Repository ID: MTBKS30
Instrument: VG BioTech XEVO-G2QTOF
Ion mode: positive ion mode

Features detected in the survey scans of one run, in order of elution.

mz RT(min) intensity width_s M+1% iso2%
1011.481 7.01 1.9e3 2 - -
995.497 7.01 2.2e3 4 54 33
436.257 7.02 1.2e3 3 - -
415.229 7.02 8.2e2 2 - -
423.293 7.02 8.4e2 1 - -
489.310 7.02 8.3e2 1 - -
958.540 7.02 7.9e2 2 68 -
452.256 7.02 9.4e2 2 - -
676.283 7.02 6.4e2 1 - -
996.489 7.02 8.6e2 1 - -
996.521 7.02 6.3e2 1 - -
472.281 7.03 1.1e3 2 - -
525.226 7.03 1.4e3 3 - -
516.334 7.03 1.3e3 4 - -
958.565 7.03 9.6e2 3 - -
448.216 7.03 7.4e2 1 30 -
489.303 7.03 9.8e2 3 - -
158.962 7.03 7.7e2 13 - -
284.177 7.04 7.3e2 1 - -
979.495 7.04 6.3e2 1 - -
996.504 7.04 8.1e2 1 - -
532.336 7.05 1.1e3 2 - -
433.237 7.05 1.3e3 1 - -
975.569 7.05 1.5e3 1 - -
509.232 7.06 1.1e3 2 - -
958.546 7.06 6.6e2 1 - -
504.287 7.06 8.6e2 1 - -
973.541 7.06 1.7e3 1 - -
532.329 7.08 1.1e3 5 - -
502.282 7.09 7.1e2 1 - -
530.313 7.09 6.3e2 1 - -
433.242 7.09 8.2e2 1 45 -
974.551 7.09 7.4e2 1 - -
283.175 7.09 1.2e3 1 - -
470.273 7.09 6.4e2 1 - -
470.257 7.10 7.4e2 1 - -
283.166 7.11 9.4e2 2 - -
467.249 7.11 6.5e2 2 - -
973.547 7.11 1.1e3 1 70 -
433.232 7.11 7.3e2 1 - -
487.272 7.12 1.5e3 4 - -
311.199 7.12 6.8e2 1 18 -
972.546 7.13 6.5e2 2 - -
973.528 7.14 9.9e2 4 70 -
268.182 7.14 6.5e2 2 - -
485.255 7.14 1.9e3 3 26 -
502.283 7.14 6.7e2 3 - -
525.224 7.15 7.8e2 2 - -
203.180 7.15 1.6e3 3 - -
467.244 7.15 9.8e2 2 32 -
470.271 7.15 7.7e2 0 - -
488.292 7.15 6.2e2 1 - -
973.555 7.16 6.5e2 2 - -
454.270 7.16 1.3e3 3 35 -
534.340 7.16 6.9e2 1 - -
507.303 7.17 9.0e2 2 - -
504.296 7.17 7.1e2 2 - -
486.261 7.17 7.4e2 1 - -
975.544 7.17 1.1e3 2 - -
436.259 7.17 8.1e2 1 - -
171.102 7.17 1.8e3 3 - -
527.240 7.17 8.3e2 3 - -
301.181 7.18 1.8e3 3 - -
488.304 7.18 6.6e2 2 - -
419.257 7.18 6.9e2 3 26 -
977.563 7.18 1.2e3 2 43 -
471.275 7.18 2.2e3 4 - -
417.246 7.18 6.4e2 3 - -
485.258 7.19 9.7e2 1 - -
506.315 7.19 9.6e2 2 - -
975.573 7.19 6.8e2 2 - -
974.556 7.20 8.7e2 1 - -
995.483 7.20 6.8e2 1 - -
975.451 7.20 1.1e3 1 60 -
265.161 7.20 8.5e2 3 - -
436.259 7.20 7.9e2 1 - -
955.560 7.21 1.4e3 1 - -
265.158 7.21 8.8e2 2 - -
471.279 7.21 8.5e2 1 38 -
417.236 7.22 1.0e3 4 - -
491.242 7.22 8.2e2 2 - -
865.465 7.22 7.1e2 1 - -
397.218 7.23 2.2e3 4 - -
732.347 7.23 8.3e2 2 - -
254.088 7.23 1.0e3 3 - -
509.210 7.23 7.5e2 1 26 -
865.471 7.23 6.3e2 3 - -
289.161 7.23 6.4e2 3 27 -
398.220 7.24 7.1e2 2 - -
281.155 7.24 2.1e3 4 27 -
263.144 7.24 1.1e3 3 - -
731.847 7.24 7.5e2 2 - -
203.181 7.24 1.1e3 6 - -
865.455 7.24 6.8e2 1 - -
491.243 7.24 6.5e2 2 - -
512.301 7.24 7.3e2 5 34 -
731.343 7.25 7.2e2 3 - -
515.322 7.25 1.4e3 6 - -
509.211 7.25 9.1e2 1 - -
488.293 7.25 6.9e2 3 - -
956.542 7.25 1.7e3 4 - -
959.504 7.25 9.9e2 3 - -
509.219 7.25 9.5e2 1 - -
295.210 7.25 6.5e2 1 - -
263.146 7.26 8.5e2 1 - -
500.301 7.26 6.8e2 5 - -
254.091 7.26 7.9e2 1 - -
267.176 7.27 1.1e3 5 - -
977.483 7.27 8.7e2 1 39 -
959.485 7.27 6.3e2 2 - -
437.271 7.27 1.8e3 4 - -
509.223 7.27 7.1e2 2 - -
453.256 7.30 6.3e2 2 - -
437.266 7.30 8.6e2 1 - -
955.546 7.31 6.9e2 1 - -
158.963 7.32 7.0e2 1 - -
954.523 7.33 7.0e2 1 - -
487.288 7.33 1.2e3 1 - -
284.174 7.33 1.0e3 3 24 -
954.539 7.33 1.1e3 2 58 -
469.260 7.34 1.4e3 4 - -
514.310 7.34 2.0e3 1 - -
158.963 7.34 6.8e2 6 - -
487.290 7.35 1.5e3 3 26 -
499.233 7.36 1.8e3 3 30 12
508.220 7.36 6.5e2 2 - -
205.196 7.36 8.8e2 3 - -
472.286 7.37 7.8e2 1 - -
534.346 7.37 8.2e2 1 - -
265.159 7.38 1.8e3 5 - -
285.186 7.38 1.1e3 2 - -
455.271 7.38 6.5e2 2 - -
275.182 7.38 9.3e2 4 26 -
263.147 7.38 6.8e2 1 - -
284.615 7.39 2.3e3 5 37 -
761.882 7.39 9.4e2 2 - -
418.247 7.39 8.1e2 3 - -
269.187 7.39 7.4e2 1 - -
979.577 7.39 9.1e2 1 - -
266.163 7.39 6.7e2 3 - -
994.593 7.39 9.9e2 3 - -
534.334 7.39 8.6e2 1 - -
959.549 7.39 1.8e3 1 64 22
514.311 7.39 9.7e2 2 - -
517.749 7.39 8.6e2 3 - -
263.143 7.39 7.3e2 4 - -
534.343 7.39 1.2e3 3 - -
143.071 7.39 1.1e3 3 - -
285.613 7.39 1.2e3 4 - -
762.380 7.39 1.1e3 3 46 -
528.244 7.39 7.8e2 2 44 -
451.254 7.39 6.8e2 1 - -
265.160 7.40 2.1e3 4 - -
534.350 7.40 1.3e3 1 - -
528.248 7.40 1.2e3 1 29 -
508.241 7.40 9.0e2 2 - -
1006.520 7.40 7.0e2 2 - -
517.246 7.40 1.4e3 4 - -
249.167 7.40 6.7e2 3 - -
507.217 7.40 6.3e2 1 - -
761.385 7.40 1.1e3 2 - -
959.532 7.40 8.7e2 2 - -
959.560 7.40 1.6e3 1 - -
994.584 7.40 1.0e3 2 - -
943.551 7.40 9.4e2 2 - -
518.249 7.40 8.2e2 3 57 -
979.566 7.40 1.1e3 2 - -
171.082 7.40 6.8e2 1 21 -
294.195 7.41 2.2e3 4 - -
305.129 7.41 1.0e3 3 26 -
285.185 7.41 1.2e3 2 - -
269.192 7.41 7.9e2 1 - -
959.558 7.43 9.8e2 1 - -
285.114 7.43 8.0e2 1 - -
433.238 7.43 9.0e2 1 - -
433.233 7.44 6.5e2 1 - -
488.294 7.44 7.2e2 1 44 -
149.024 7.44 1.8e3 4 - -
509.232 7.44 6.4e2 1 - -
312.207 7.45 8.5e2 1 - -
437.265 7.45 6.3e2 1 - -
203.177 7.46 6.9e2 1 - -
177.056 7.46 2.0e3 4 - -
488.303 7.47 8.2e2 3 - -
265.158 7.47 6.6e2 1 - -
325.239 7.50 7.5e2 2 - -
158.962 7.51 6.9e2 3 - -
488.299 7.52 6.8e2 1 39 -
436.253 7.53 7.5e2 1 - -
469.261 7.53 7.4e2 3 - -
436.259 7.54 8.5e2 3 - -
509.232 7.54 7.8e2 2 - -
488.301 7.55 1.4e3 3 - -
471.275 7.55 1.6e3 3 - -
532.314 7.58 1.1e3 3 27 -
532.306 7.59 1.1e3 3 - -
469.258 7.59 1.0e3 5 - -
498.274 7.59 2.1e3 5 14 -
496.275 7.59 1.4e3 5 - -
267.175 7.59 8.3e2 2 - -
